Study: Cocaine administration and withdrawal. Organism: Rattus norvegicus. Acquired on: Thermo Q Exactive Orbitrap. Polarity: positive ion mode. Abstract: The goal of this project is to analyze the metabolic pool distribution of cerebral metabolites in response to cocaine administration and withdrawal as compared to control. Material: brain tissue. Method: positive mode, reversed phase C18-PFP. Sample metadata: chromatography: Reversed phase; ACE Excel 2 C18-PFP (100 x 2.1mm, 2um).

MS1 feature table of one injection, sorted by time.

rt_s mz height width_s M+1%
322 101.2 1.2e5 19 -
322 567.8 3.9e4 4 -
322 577.5 3.6e4 4 -
322 620.6 3.3e4 9 -
322 585.4 3.1e4 8 -
323 564.3 1.0e5 2 -
323 637.5 8.6e4 2 -
323 638.4 8.4e4 3 -
323 532.4 5.6e4 4 -
323 298.4 4.5e4 7 -
323 488.2 4.3e4 3 -
323 522.2 1.1e5 2 38
323 497.2 7.7e4 3 -
323 244.2 6.4e4 2 -
323 288.8 6.0e4 3 -
323 228.3 4.3e4 2 -
323 907.8 3.8e4 3 -
323 537.3 3.4e4 9 -
324 236.4 1.1e5 2 -
324 533.4 9.2e4 2 -
324 535.1 9.1e4 2 -
324 534.2 6.3e4 3 -
324 464.3 5.7e4 3 -
324 548.2 5.1e4 2 58
324 644.2 3.2e4 6 -
324 518.3 1.1e5 2 44
324 476.3 1.0e5 2 35
324 498.3 5.9e4 3 49
324 104.4 4.8e4 5 -
324 541.3 3.7e4 4 -
324 666.5 3.3e4 10 -
324 614.3 5.8e4 2 -
324 622.4 3.0e4 8 -
325 96.0 5.6e4 10 -
325 790.2 5.3e4 2 -
325 536.2 4.6e4 5 -
325 635.3 4.0e4 8 -
325 511.4 3.5e4 6 -
325 373.4 9.8e4 2 41
325 444.1 7.3e4 3 -
325 610.3 7.1e4 5 -
325 302.1 6.2e4 3 -
325 591.1 4.4e4 2 54
325 602.4 4.1e4 7 -
325 379.4 4.1e4 5 -
325 304.3 3.7e4 5 -
325 274.3 3.7e4 5 -
325 328.2 3.3e4 2 -
325 525.8 3.3e4 3 -
325 223.2 3.2e4 5 -
326 516.3 7.3e4 3 40
326 316.1 5.7e4 5 -
326 317.4 4.1e4 4 -
326 234.1 3.7e4 4 -
326 387.4 3.5e4 3 -
326 632.2 3.3e4 4 -
326 552.3 3.1e4 5 -
326 470.3 3.1e4 5 -
326 318.2 1.3e5 4 -
326 474.2 3.9e4 5 -
326 685.5 3.5e4 5 -
326 640.3 1.2e5 2 36
326 714.2 1.1e5 2 61
326 719.5 6.8e4 3 57
326 301.1 5.1e4 5 -
326 319.2 4.6e4 4 -
326 596.4 4.6e4 3 57
326 766.6 4.2e4 3 62
326 323.3 3.5e4 5 -
326 674.5 3.1e4 8 -
327 722.4 6.6e4 2 63
327 678.6 5.5e4 2 -
327 679.6 4.5e4 2 -
327 601.5 3.8e4 4 -
327 684.4 3.3e4 5 -
327 426.2 3.3e4 4 -
327 586.4 3.2e4 6 -
327 811.6 3.2e4 2 -
327 810.5 3.1e4 3 -
327 603.6 3.0e4 3 -
327 546.4 1.0e5 2 42
327 634.4 8.4e4 2 -
327 590.4 7.6e4 3 -
327 635.5 6.1e4 2 -
327 591.4 5.9e4 2 -
327 637.5 4.6e4 3 -
327 629.5 4.0e4 5 -
327 682.4 3.4e4 2 -
327 467.4 3.3e4 3 -
327 242.5 3.1e4 5 -
327 410.3 3.0e4 2 -
328 458.3 1.2e5 2 48
328 677.9 6.0e4 3 -
328 419.5 5.7e4 2 -
328 551.4 5.4e4 3 -
328 552.6 5.1e4 2 -
328 278.2 4.8e4 3 -
328 283.3 4.3e4 10 -
328 611.4 4.2e4 4 -
328 581.2 3.8e4 3 -
328 579.5 3.8e4 4 -
328 557.4 3.6e4 2 -
328 553.6 3.4e4 6 -
328 515.4 3.4e4 3 -
328 626.2 3.3e4 3 -
328 416.3 3.3e4 5 -
328 862.5 3.1e4 3 -
328 322.3 3.0e4 5 -
328 864.6 3.0e4 2 -
328 542.3 9.9e4 2 -
328 414.2 9.2e4 2 -
328 463.5 5.3e4 2 -
328 639.3 4.0e4 5 -
328 160.4 3.7e4 4 -
328 485.5 3.3e4 5 -
329 500.3 1.2e5 2 -
329 377.3 8.8e4 2 -
329 282.6 5.6e4 11 -
329 955.0 4.7e4 2 -
329 513.3 4.5e4 2 -
329 584.3 4.4e4 5 -
329 775.3 4.3e4 3 -
329 266.8 4.3e4 2 -
329 564.2 1.3e5 3 52
329 566.2 6.8e4 4 -
329 689.4 6.6e4 6 53
329 580.3 3.8e4 12 -
329 272.3 1.4e5 2 -
329 264.4 8.4e4 2 -
329 280.3 6.1e4 2 -
329 569.3 6.0e4 2 -
329 567.2 5.4e4 2 -
329 613.6 4.4e4 6 -
330 281.3 4.8e4 4 -
330 620.2 3.6e4 4 -
330 353.3 7.8e4 2 -
330 726.8 5.0e4 3 -
330 907.1 3.4e4 3 -
330 725.8 3.2e4 6 -
330 607.5 6.0e4 7 -
330 606.4 5.9e4 6 -
330 311.3 3.3e4 4 -
331 145.2 1.1e5 5 -
331 683.4 4.0e4 4 66
331 570.4 3.5e4 10 -
331 661.3 1.4e5 4 53
331 429.3 3.4e4 4 -
332 332.1 1.1e5 4 -
332 479.6 7.4e4 3 -
332 449.6 4.4e4 5 -
332 269.1 3.5e4 4 -
332 646.4 3.2e4 9 -
332 328.1 3.0e4 5 -
332 351.4 9.2e4 2 33
332 664.4 9.1e4 3 -
332 345.5 5.2e4 3 -
332 685.6 4.9e4 5 71
332 329.4 4.2e4 11 -
333 663.4 1.1e5 4 -
333 420.2 1.0e5 2 28
333 518.4 6.7e4 2 -
333 425.4 6.2e4 2 -
333 337.3 4.5e4 11 -
333 514.2 3.1e4 3 -
333 315.1 8.0e4 4 -
333 292.2 6.1e4 2 -
333 454.3 5.4e4 2 -
333 336.2 3.8e4 3 -
333 331.4 3.7e4 6 -
333 723.3 3.0e4 4 -
333 702.4 3.0e4 12 -
333 778.7 9.7e4 2 40
333 330.2 6.0e4 8 -
333 380.3 4.5e4 6 -
333 905.6 3.9e4 12 -
333 447.3 3.1e4 6 -
334 379.3 1.1e5 2 -
334 96.3 6.6e4 9 -
334 313.3 3.3e4 18 -
334 665.4 3.0e4 6 -
334 679.4 9.2e4 2 -
334 641.5 6.2e4 7 -
334 583.3 3.8e4 4 -
334 701.8 3.5e4 2 -
334 526.3 3.4e4 6 -
334 443.2 3.1e4 3 -
334 666.5 3.0e4 5 -
335 325.3 1.2e5 2 -
335 636.3 1.2e5 3 59
335 308.4 1.1e5 2 -
335 638.3 9.6e4 7 -
335 678.2 8.3e4 4 -
335 303.3 8.2e4 2 -
335 300.3 6.1e4 8 -
335 326.3 4.7e4 2 -
335 317.2 3.8e4 2 -
335 677.5 3.7e4 3 -
335 615.7 3.3e4 7 -
335 961.2 3.2e4 4 -
335 316.3 6.1e4 2 -
335 730.3 5.4e4 2 58
335 485.4 3.7e4 6 -
335 881.9 3.5e4 4 -
335 872.9 3.0e4 3 -
335 985.9 5.7e4 2 -
336 423.2 7.6e4 2 -
336 297.2 4.1e4 3 -
336 387.2 3.2e4 4 -
336 296.2 1.1e5 2 -
336 301.2 6.7e4 3 -
336 333.2 5.8e4 2 -
336 335.3 5.6e4 3 -
336 655.6 4.7e4 5 -
336 375.9 4.7e4 2 -
336 602.5 4.7e4 4 -
336 279.2 4.7e4 2 -
336 428.4 4.3e4 3 -
336 904.5 4.1e4 11 -
336 706.3 3.9e4 8 -
336 341.4 3.6e4 8 -
336 927.1 3.5e4 5 -
336 364.3 3.3e4 3 -
336 510.2 3.2e4 3 -
336 365.3 3.0e4 4 -
337 612.5 5.8e4 11 -
337 658.3 5.0e4 7 -
337 513.6 3.4e4 6 -
337 590.6 3.4e4 5 -
337 703.5 3.2e4 5 -
337 605.7 1.3e5 3 -
337 639.4 5.4e4 10 66
337 271.3 3.5e4 4 -
337 589.4 3.3e4 8 -
337 360.2 3.3e4 4 -
338 461.4 6.7e4 2 -
338 462.4 4.9e4 2 -
338 876.5 4.4e4 4 -
338 282.5 8.3e4 12 -
338 256.3 6.9e4 3 -
338 455.5 6.6e4 4 -
338 438.3 3.5e4 2 -
338 439.4 3.5e4 3 -
338 179.5 3.1e4 6 -
339 398.2 1.1e5 2 38
339 403.4 7.0e4 4 -
339 283.3 3.4e4 6 -
339 346.2 1.4e5 2 -
339 351.3 1.1e5 2 38
339 782.5 1.0e5 3 -
339 732.5 9.1e4 4 -
339 343.1 7.9e4 4 -
339 563.3 5.9e4 3 -
339 344.2 5.5e4 4 -
339 350.4 4.2e4 4 -
339 601.8 4.1e4 5 -
339 490.1 3.7e4 4 -
339 345.1 3.2e4 7 -
339 687.5 3.1e4 7 -
339 568.3 3.1e4 10 -
339 731.8 3.1e4 3 -
340 690.3 1.2e5 2 41
340 754.5 1.2e5 2 56
340 760.5 9.3e4 5 59
340 661.6 8.3e4 9 -
340 562.5 7.5e4 3 -
340 876.1 5.2e4 4 -
340 547.4 4.6e4 3 -
340 356.2 4.4e4 6 -
340 363.2 4.3e4 4 -
340 567.3 3.7e4 5 -
340 887.4 3.1e4 6 78
340 336.5 5.1e4 3 -
340 710.1 5.1e4 3 48
340 489.3 3.7e4 3 -
340 464.5 3.3e4 4 -
340 877.5 3.1e4 15 -
341 327.3 1.3e5 3 25
341 611.5 8.9e4 9 -
341 708.3 6.2e4 3 -
341 709.4 5.5e4 3 67
341 713.4 4.5e4 2 70
341 801.8 3.1e4 5 -
341 476.2 3.1e4 8 -
341 305.3 7.1e4 2 -
341 347.4 6.3e4 3 -
341 359.3 4.7e4 6 -
341 413.2 3.7e4 3 -
341 367.3 3.4e4 7 -
342 288.3 4.7e4 5 -
342 268.5 3.0e4 6 -
343 357.2 1.3e5 2 25
343 373.4 1.1e5 4 -
343 490.5 3.3e4 4 -
343 471.3 3.0e4 4 -
343 733.6 9.8e4 2 -
343 337.3 7.5e4 3 34
343 737.0 6.5e4 1 -
343 879.5 4.7e4 4 44
343 906.3 4.4e4 5 -
343 966.3 4.4e4 2 -
343 804.5 4.3e4 4 74
343 339.3 4.2e4 3 -
343 615.0 4.1e4 4 -
343 476.6 4.0e4 5 -
343 605.3 3.9e4 5 -
343 916.8 3.8e4 1 42
343 555.7 3.3e4 4 -
343 913.2 3.2e4 5 -
343 731.5 3.1e4 10 -
343 680.9 3.1e4 2 -
343 561.6 3.0e4 6 -
344 353.3 1.3e5 2 -
344 331.3 7.2e4 3 -
344 315.1 7.1e4 2 -
344 890.2 5.1e4 3 58
344 878.6 4.8e4 3 -
344 911.2 3.4e4 4 -
344 281.3 3.3e4 6 -
344 387.4 3.1e4 4 -
344 298.2 6.2e4 3 -
344 548.1 5.4e4 3 -
344 549.1 4.2e4 3 -
344 366.3 4.1e4 2 -
344 362.0 4.1e4 4 -
344 540.3 3.8e4 5 -
344 783.5 3.7e4 3 54
344 904.4 3.6e4 1 -
344 453.3 3.4e4 9 -
344 579.4 3.2e4 6 -
344 282.1 3.1e4 4 -
345 521.8 3.7e4 5 -
345 369.5 9.1e4 3 -
346 721.2 1.1e5 2 49
346 164.9 6.7e4 8 -
346 361.2 6.3e4 3 -
346 781.5 3.2e4 6 -
346 308.2 5.0e4 3 -
346 440.2 4.2e4 2 -
346 288.8 3.6e4 3 -
347 96.6 9.6e4 4 -
347 186.1 6.7e4 19 -
347 370.2 5.1e4 3 -
347 537.3 3.3e4 7 -
347 307.4 4.0e4 2 -
347 502.4 3.1e4 3 -
348 300.2 1.2e5 2 -
348 315.2 8.0e4 2 -
348 324.2 5.8e4 2 -
348 329.3 5.1e4 2 -
348 566.2 4.7e4 4 -
349 256.9 7.5e4 12 16
349 808.9 7.2e4 3 -
349 283.0 6.2e4 8 -
349 268.9 3.7e4 7 -
349 706.3 3.3e4 8 -
349 820.0 3.0e4 4 -
349 797.9 8.3e4 3 29
349 332.1 5.9e4 3 36
349 288.3 5.3e4 5 -
349 798.5 5.1e4 5 -
350 383.0 4.2e4 3 -
350 625.9 3.2e4 7 -
350 567.3 3.1e4 6 -
351 167.1 1.3e5 12 -
351 634.3 7.3e4 8 -
351 744.4 6.2e4 2 -
351 830.5 5.5e4 2 64
351 615.3 5.2e4 3 -
351 881.6 5.0e4 4 -
351 600.6 4.9e4 3 62
351 374.2 4.5e4 3 -
351 591.4 4.4e4 7 -
351 466.4 4.3e4 4 -
351 365.2 3.7e4 3 -
351 91.1 3.5e4 2 -
351 467.3 3.4e4 9 -
351 907.8 3.3e4 4 -
351 915.7 3.0e4 2 79
351 599.6 6.1e4 3 -
351 766.4 5.9e4 4 54
351 905.9 5.1e4 8 62
351 587.5 5.0e4 5 -
351 284.4 4.9e4 3 -
351 408.3 4.9e4 2 -
351 663.4 4.8e4 4 -
351 671.5 4.8e4 3 -
351 588.5 4.6e4 5 -
351 385.1 4.1e4 5 -
351 551.5 3.6e4 2 -
351 819.6 3.4e4 4 -
351 736.6 3.4e4 5 -
351 676.5 3.4e4 4 66
351 680.0 3.3e4 8 -
351 917.7 3.2e4 4 82
351 647.6 3.2e4 4 -
351 640.5 3.1e4 5 -
351 851.6 3.1e4 5 -
351 256.2 3.0e4 12 -
351 675.7 3.0e4 7 -
352 416.8 1.1e5 2 15
